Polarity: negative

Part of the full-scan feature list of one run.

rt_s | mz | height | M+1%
293 | 701.131 | 1.9e2 | -
293 | 740.059 | 1.8e2 | -
293 | 718.105 | 1.2e2 | -
293 | 481.960 | 1.0e2 | -
293 | 711.139 | 9.9e1 | -
293 | 799.012 | 9.0e1 | -
293 | 742.059 | 8.8e1 | -
293 | 723.178 | 6.8e1 | -
293 | 512.959 | 6.8e1 | -
293 | 696.153 | 5.9e1 | -
293 | 1469.117 | 5.9e1 | -
293 | 788.015 | 5.8e1 | -
293 | 447.129 | 5.4e1 | -
293 | 1205.023 | 4.7e1 | -
293 | 563.918 | 4.4e1 | -
293 | 578.949 | 3.3e1 | -
294 | 834.990 | 4.5e1 | -
294 | 874.950 | 4.1e1 | -
295 | 440.993 | 7.9e1 | -
296 | 703.105 | 6.8e1 | -
296 | 1113.094 | 3.2e1 | -
297 | 735.064 | 1.8e3 | -
297 | 115.001 | 3.9e2 | -
297 | 179.069 | 3.0e2 | -
297 | 717.100 | 2.5e2 | -
297 | 1131.059 | 2.3e2 | 45
297 | 739.061 | 2.1e2 | -
297 | 619.055 | 1.7e2 | 30
297 | 420.984 | 1.6e2 | -
297 | 1129.059 | 1.5e2 | -
297 | 134.019 | 1.5e2 | -
297 | 1128.054 | 1.3e2 | -
297 | 421.991 | 1.1e2 | -
297 | 439.991 | 1.0e2 | -
297 | 478.959 | 6.8e1 | -
297 | 1136.069 | 6.7e1 | -
297 | 1126.057 | 6.6e1 | -
297 | 258.894 | 3.4e1 | -
298 | 943.339 | 4.6e2 | 48
298 | 160.893 | 6.1e1 | -
298 | 180.075 | 4.8e1 | -
298 | 260.893 | 4.2e1 | -
298 | 190.887 | 3.4e1 | -
298 | 457.976 | 3.2e1 | -
299 | 162.892 | 8.8e1 | -
299 | 394.997 | 6.9e1 | -
299 | 164.891 | 6.0e1 | -
299 | 158.892 | 5.5e1 | -
299 | 156.894 | 4.4e1 | -
299 | 397.011 | 4.1e1 | -
299 | 115.921 | 3.7e1 | -
299 | 537.326 | 3.3e1 | -
300 | 122.968 | 1.7e2 | -
300 | 100.967 | 1.0e2 | -
300 | 731.212 | 6.8e1 | -
300 | 159.891 | 4.3e1 | -
300 | 161.892 | 3.6e1 | -
301 | 740.050 | 1.9e2 | -
301 | 189.017 | 1.4e2 | -
302 | 306.074 | 1.5e2 | -
304 | 389.124 | 2.0e2 | -
304 | 207.027 | 1.4e2 | -
305 | 961.252 | 7.6e1 | -
306 | 469.205 | 3.3e2 | -
306 | 537.318 | 3.4e1 | -
307 | 351.154 | 3.9e1 | -
307 | 611.133 | 3.1e1 | -
308 | 929.228 | 1.2e2 | 53
310 | 164.893 | 3.7e1 | -
311 | 757.166 | 1.0e2 | -
313 | 121.028 | 2.2e2 | -
313 | 775.232 | 7.2e1 | -
314 | 501.156 | 5.5e2 | -
314 | 500.151 | 1.9e2 | -
314 | 731.215 | 6.3e1 | -
314 | 629.036 | 4.3e1 | -
314 | 732.208 | 3.7e1 | -
315 | 468.147 | 1.9e2 | -
316 | 533.089 | 4.6e1 | -
317 | 419.131 | 5.3e2 | -
317 | 579.095 | 5.2e1 | -
317 | 391.197 | 4.0e1 | -
317 | 581.098 | 3.8e1 | -
317 | 635.049 | 3.4e1 | -
318 | 929.229 | 2.9e2 | 51
318 | 875.247 | 7.9e1 | -
318 | 795.267 | 3.2e1 | -
319 | 782.296 | 1.3e2 | -
319 | 837.316 | 9.5e1 | -
319 | 813.254 | 4.5e1 | -
319 | 159.895 | 3.4e1 | -
320 | 821.318 | 3.4e2 | -
320 | 431.186 | 4.7e1 | -
321 | 789.283 | 3.9e1 | -
322 | 825.302 | 3.7e1 | -
323 | 501.154 | 2.2e2 | -
323 | 757.163 | 1.9e2 | 41
323 | 607.159 | 5.9e1 | -
323 | 693.107 | 3.3e1 | -
324 | 591.166 | 1.1e3 | 30
324 | 469.201 | 7.8e1 | -
324 | 535.307 | 7.7e1 | -
324 | 641.141 | 5.0e1 | -
328 | 468.149 | 3.5e1 | -
329 | 803.294 | 6.5e1 | -
330 | 825.312 | 1.2e2 | -
331 | 853.335 | 3.5e1 | 65
333 | 725.355 | 9.1e1 | 29
334 | 914.213 | 4.2e1 | -
335 | 761.232 | 3.2e1 | -
337 | 164.893 | 3.9e1 | -
338 | 225.111 | 1.0e2 | -
338 | 387.162 | 5.4e1 | -
338 | 607.158 | 3.7e1 | -
340 | 543.166 | 2.7e2 | 25
341 | 575.139 | 1.1e2 | -
341 | 459.127 | 5.2e1 | -
341 | 544.161 | 4.7e1 | -
341 | 643.078 | 3.6e1 | -
342 | 711.114 | 4.2e2 | 35
342 | 587.156 | 1.3e2 | 28
343 | 929.233 | 1.3e2 | -
344 | 591.165 | 1.8e3 | 29
344 | 159.892 | 4.2e1 | -
344 | 841.005 | 3.9e1 | -
345 | 577.108 | 3.2e1 | -
349 | 401.118 | 1.1e3 | 28
349 | 561.119 | 9.5e2 | 29
349 | 342.107 | 1.6e2 | -
349 | 663.046 | 1.4e2 | -
349 | 661.042 | 1.4e2 | -
349 | 445.112 | 1.4e2 | -
349 | 357.134 | 1.2e2 | -
349 | 619.044 | 8.4e1 | -
349 | 560.117 | 7.7e1 | -
349 | 665.044 | 7.1e1 | -
349 | 444.099 | 3.2e1 | -
350 | 1043.419 | 4.4e1 | -
352 | 519.314 | 6.5e1 | -
352 | 164.896 | 3.4e1 | -
355 | 723.342 | 1.6e2 | -
355 | 835.328 | 1.4e2 | 55
357 | 679.146 | 1.6e2 | -
357 | 521.329 | 3.4e1 | -
358 | 589.261 | 8.6e1 | -
358 | 690.285 | 8.1e1 | -
358 | 634.252 | 6.7e1 | -
358 | 146.897 | 3.2e1 | -
360 | 606.113 | 1.2e3 | 36
360 | 638.104 | 2.1e2 | 27
360 | 341.100 | 1.3e2 | -
360 | 605.106 | 1.0e2 | -
360 | 604.102 | 8.4e1 | -
360 | 354.100 | 4.5e1 | -
360 | 664.031 | 4.0e1 | -
360 | 506.132 | 3.8e1 | -
360 | 624.104 | 3.7e1 | -
361 | 622.111 | 1.6e2 | -
364 | 817.308 | 1.4e2 | -
364 | 591.168 | 1.0e2 | -
365 | 161.892 | 3.4e1 | -
366 | 339.109 | 3.7e1 | -
366 | 429.171 | 3.4e1 | -
366 | 593.181 | 3.2e1 | -
366 | 673.156 | 3.2e1 | -
367 | 621.272 | 1.0e2 | -
367 | 370.125 | 4.1e1 | -
367 | 225.109 | 3.4e1 | -
367 | 561.119 | 3.2e1 | -
370 | 789.248 | 4.4e1 | -
371 | 591.161 | 1.4e2 | -
372 | 223.059 | 4.7e1 | -
372 | 205.051 | 3.7e1 | -
375 | 519.312 | 7.4e1 | 43
376 | 158.893 | 3.5e1 | -
378 | 465.177 | 2.2e2 | -
380 | 547.272 | 1.7e2 | 38
380 | 553.122 | 3.9e1 | -
381 | 641.110 | 6.2e1 | -
381 | 640.107 | 3.5e1 | -
381 | 133.012 | 3.1e1 | -
382 | 419.037 | 4.9e2 | 22
382 | 179.105 | 2.2e2 | -
382 | 258.962 | 1.9e2 | -
382 | 643.118 | 4.6e1 | -
382 | 351.034 | 3.8e1 | -
382 | 260.961 | 3.4e1 | -
384 | 679.311 | 1.3e2 | 27
387 | 160.892 | 5.1e1 | -
393 | 433.052 | 6.7e2 | 27
393 | 272.978 | 2.7e2 | -
394 | 606.118 | 2.8e2 | 33
394 | 580.975 | 3.2e1 | -
395 | 610.113 | 5.9e1 | -
395 | 603.334 | 4.6e1 | -
395 | 672.111 | 3.7e1 | -
396 | 654.102 | 5.5e1 | -
397 | 638.106 | 5.1e1 | -
397 | 179.107 | 3.5e1 | -
404 | 737.352 | 1.9e2 | 38
